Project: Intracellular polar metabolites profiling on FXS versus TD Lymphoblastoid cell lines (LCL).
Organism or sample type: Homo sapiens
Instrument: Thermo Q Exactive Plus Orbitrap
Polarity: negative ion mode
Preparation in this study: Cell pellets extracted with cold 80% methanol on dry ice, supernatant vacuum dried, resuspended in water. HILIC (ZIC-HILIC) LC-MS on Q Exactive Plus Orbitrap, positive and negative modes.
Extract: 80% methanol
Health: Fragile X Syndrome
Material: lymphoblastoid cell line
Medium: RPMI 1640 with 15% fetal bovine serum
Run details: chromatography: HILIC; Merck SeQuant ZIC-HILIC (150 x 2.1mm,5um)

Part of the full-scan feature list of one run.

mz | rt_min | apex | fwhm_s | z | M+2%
89.023 | 6.94 | 9.8e6 | 10 | - | -
83.024 | 6.94 | 7.6e5 | 10 | - | -
84.008 | 7.01 | 5.7e5 | 40 | - | -
73.028 | 7.01 | 5.4e5 | 42 | - | -
89.023 | 7.04 | 9.3e6 | 9 | 1 | -
109.039 | 7.06 | 1.5e6 | 14 | 1 | -
82.028 | 7.06 | 6.0e5 | 7 | - | -
122.035 | 7.06 | 5.6e5 | 17 | - | -
121.051 | 7.06 | 5.0e5 | 27 | - | -
121.028 | 7.09 | 6.6e5 | 9 | - | -
111.019 | 7.09 | 5.6e5 | 16 | 1 | -
75.007 | 7.09 | 4.9e5 | 40 | - | -
135.029 | 7.11 | 2.3e7 | 13 | 1 | 1
287.052 | 7.11 | 1.2e6 | 14 | 1 | -
323.079 | 7.11 | 6.8e5 | 10 | 1 | -
93.033 | 7.13 | 1.3e6 | 55 | - | -
123.044 | 7.13 | 1.1e6 | 29 | - | -
89.023 | 7.16 | 8.6e6 | 9 | - | -
157.122 | 7.16 | 6.1e6 | 116 | - | -
84.008 | 7.16 | 5.3e5 | 6 | - | -
73.028 | 7.16 | 4.8e5 | 6 | - | -
96.968 | 7.18 | 4.3e5 | 6 | - | -
167.020 | 7.21 | 3.3e6 | 16 | 1 | -
121.028 | 7.25 | 6.5e5 | 12 | - | -
199.804 | 7.28 | 4.7e5 | 12 | - | -
215.032 | 7.30 | 2.4e6 | 13 | 1 | 34
169.833 | 7.30 | 1.1e6 | 12 | - | -
167.836 | 7.30 | 9.1e5 | 14 | - | -
197.807 | 7.30 | 9.0e5 | 12 | - | -
195.810 | 7.30 | 6.8e5 | 13 | - | -
171.831 | 7.30 | 5.1e5 | 14 | - | -
170.832 | 7.30 | 5.0e5 | 10 | - | -
378.098 | 7.33 | 2.1e6 | 6 | 1 | 4
245.043 | 7.33 | 1.8e6 | 11 | 1 | 2
96.968 | 7.35 | 7.6e6 | 7 | - | -
92.927 | 7.40 | 1.3e6 | 7 | - | -
94.924 | 7.40 | 9.7e5 | 7 | - | -
162.838 | 7.40 | 5.6e5 | 26 | - | -
80.915 | 7.40 | 3.8e5 | 13 | - | -
217.048 | 7.42 | 1.4e7 | 12 | 1 | 33
157.036 | 7.42 | 2.0e6 | 10 | 1 | -
80.964 | 7.42 | 4.8e5 | 14 | - | -
284.049 | 7.42 | 4.2e5 | 10 | - | -
285.046 | 7.43 | 1.5e6 | 10 | 1 | 3
89.023 | 7.45 | 1.7e7 | 12 | - | -
181.071 | 7.45 | 2.3e6 | 13 | 1 | -
207.068 | 7.45 | 4.3e5 | 12 | - | -
128.891 | 7.47 | 5.1e6 | 9 | - | -
165.040 | 7.50 | 1.7e6 | 13 | 1 | -
82.028 | 7.52 | 6.5e5 | 10 | - | -
122.035 | 7.52 | 6.3e5 | 6 | - | -
124.050 | 7.52 | 5.6e5 | 10 | - | -
98.023 | 7.52 | 4.5e5 | 99 | - | -
96.968 | 7.54 | 2.4e7 | 12 | 1 | 38
106.040 | 7.54 | 6.7e6 | 10 | 1 | -
92.927 | 7.54 | 2.6e6 | 12 | - | -
94.924 | 7.54 | 1.8e6 | 12 | - | -
83.024 | 7.54 | 1.7e6 | 10 | - | -
132.056 | 7.54 | 1.4e6 | 29 | - | -
131.035 | 7.54 | 7.6e5 | 10 | - | -
92.024 | 7.54 | 7.1e5 | 10 | - | -
134.035 | 7.54 | 7.0e5 | 22 | - | -
148.051 | 7.54 | 6.8e5 | 12 | - | -
136.050 | 7.54 | 6.7e5 | 10 | - | -
163.062 | 7.54 | 6.4e5 | 10 | - | -
112.984 | 7.54 | 6.0e5 | 17 | - | -
133.051 | 7.54 | 5.7e5 | 40 | - | -
121.051 | 7.54 | 5.7e5 | 10 | - | -
107.024 | 7.54 | 4.3e5 | 10 | - | -
125.034 | 7.54 | 4.0e5 | 10 | - | -
110.035 | 7.54 | 3.8e5 | 9 | - | -
246.057 | 7.55 | 5.3e5 | 14 | - | -
134.882 | 7.57 | 4.5e5 | 14 | - | -
130.888 | 7.59 | 6.5e6 | 16 | 1 | 42
129.892 | 7.59 | 7.5e5 | 16 | - | -
290.088 | 7.60 | 6.0e5 | 9 | 1 | 2
89.023 | 7.62 | 2.3e7 | 13 | 1 | -
98.965 | 7.62 | 9.1e6 | 7 | 1 | -
208.934 | 7.62 | 1.4e6 | 22 | - | -
286.912 | 7.62 | 6.5e5 | 16 | - | -
210.931 | 7.62 | 5.9e5 | 22 | - | -
75.007 | 7.62 | 5.4e5 | 34 | - | -
160.841 | 7.62 | 4.9e5 | 26 | - | -
326.065 | 7.62 | 4.9e5 | 9 | 1 | 32
232.924 | 7.62 | 4.3e5 | 16 | - | -
377.086 | 7.62 | 4.2e5 | 16 | - | -
308.099 | 7.62 | 8.0e5 | 5 | 1 | 2
96.968 | 7.64 | 2.1e7 | 9 | - | -
164.839 | 7.64 | 2.7e6 | 9 | - | -
162.841 | 7.64 | 2.6e6 | 23 | - | -
275.054 | 7.64 | 2.0e6 | 9 | 1 | 29
123.027 | 7.64 | 1.8e6 | 16 | - | -
94.979 | 7.64 | 1.5e6 | 14 | - | -
132.867 | 7.64 | 1.4e6 | 53 | - | -
155.910 | 7.64 | 1.0e6 | 7 | - | -
166.835 | 7.64 | 9.8e5 | 23 | - | -
134.894 | 7.64 | 8.9e5 | 32 | - | -
134.864 | 7.64 | 8.5e5 | 52 | - | -
157.907 | 7.64 | 7.9e5 | 7 | - | -
168.831 | 7.64 | 5.5e5 | 7 | - | -
